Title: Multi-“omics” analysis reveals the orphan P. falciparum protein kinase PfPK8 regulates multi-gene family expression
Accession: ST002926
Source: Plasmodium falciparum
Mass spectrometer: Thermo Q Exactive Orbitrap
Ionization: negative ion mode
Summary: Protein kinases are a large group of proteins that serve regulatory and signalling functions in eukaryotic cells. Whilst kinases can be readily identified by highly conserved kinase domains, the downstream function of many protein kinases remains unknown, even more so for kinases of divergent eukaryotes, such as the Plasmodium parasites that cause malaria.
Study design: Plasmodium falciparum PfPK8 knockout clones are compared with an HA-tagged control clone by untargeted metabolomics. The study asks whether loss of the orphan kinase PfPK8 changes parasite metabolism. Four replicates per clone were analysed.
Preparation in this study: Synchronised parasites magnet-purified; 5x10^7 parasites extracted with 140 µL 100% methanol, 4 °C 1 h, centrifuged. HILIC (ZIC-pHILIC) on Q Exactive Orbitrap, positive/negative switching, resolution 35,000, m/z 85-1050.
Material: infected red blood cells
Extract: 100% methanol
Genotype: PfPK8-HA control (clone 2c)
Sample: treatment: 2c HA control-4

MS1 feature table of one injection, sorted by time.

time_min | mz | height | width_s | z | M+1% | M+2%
26.57 | 250.921 | 9.9e4 | 14 | 2 | 20 | -
26.57 | 311.892 | 7.6e4 | 11 | - | - | -
26.57 | 283.907 | 6.2e4 | 11 | - | - | -
26.57 | 239.930 | 5.3e4 | 10 | - | - | -
26.57 | 352.894 | 5.0e4 | 12 | - | - | -
26.57 | 470.837 | 4.9e4 | 9 | - | - | -
26.57 | 523.819 | 4.6e4 | 10 | - | - | -
26.59 | 246.930 | 9.1e4 | 12 | 1 | 21 | 18
26.59 | 408.855 | 7.9e4 | 12 | - | - | -
26.59 | 394.850 | 6.6e4 | 11 | - | - | -
26.59 | 328.878 | 6.5e4 | 12 | - | - | -
26.61 | 180.958 | 1.1e5 | 13 | - | - | -
26.61 | 355.873 | 8.9e4 | 11 | - | - | -
26.61 | 222.915 | 7.4e4 | 21 | - | - | -
26.61 | 628.770 | 7.1e4 | 9 | - | - | -
26.61 | 500.817 | 7.0e4 | 10 | - | - | -
26.61 | 375.868 | 6.7e4 | 11 | - | - | -
26.63 | 416.842 | 2.2e5 | 8 | - | - | -
26.63 | 112.994 | 1.7e5 | 14 | - | - | -
26.63 | 456.834 | 9.5e4 | 8 | - | - | -
26.63 | 522.806 | 7.6e4 | 10 | - | - | -
26.63 | 434.843 | 4.5e4 | 12 | - | - | -
26.64 | 310.878 | 2.4e5 | 8 | - | - | -
26.64 | 350.870 | 1.8e5 | 9 | - | - | -
26.64 | 96.960 | 7.0e4 | 34 | - | - | -
26.64 | 352.863 | 5.1e4 | 7 | - | - | -
26.64 | 363.860 | 4.6e4 | 7 | - | - | -
26.66 | 244.906 | 3.2e5 | 8 | - | - | -
26.66 | 432.816 | 1.3e5 | 7 | - | - | -
26.66 | 516.792 | 6.0e4 | 6 | - | - | -
26.66 | 94.993 | 5.3e4 | 23 | - | - | -
26.66 | 538.780 | 5.0e4 | 6 | - | - | -
26.66 | 410.824 | 5.0e4 | 7 | - | - | -
26.66 | 472.808 | 4.6e4 | 6 | - | - | -
26.68 | 366.844 | 9.7e4 | 7 | - | - | -
26.70 | 260.880 | 2.7e5 | 8 | - | - | -
26.70 | 326.851 | 1.8e5 | 8 | - | - | -
26.70 | 112.979 | 1.4e5 | 9 | - | - | -
26.70 | 448.790 | 1.0e5 | 6 | - | - | -
26.70 | 382.818 | 9.9e4 | 6 | - | - | -
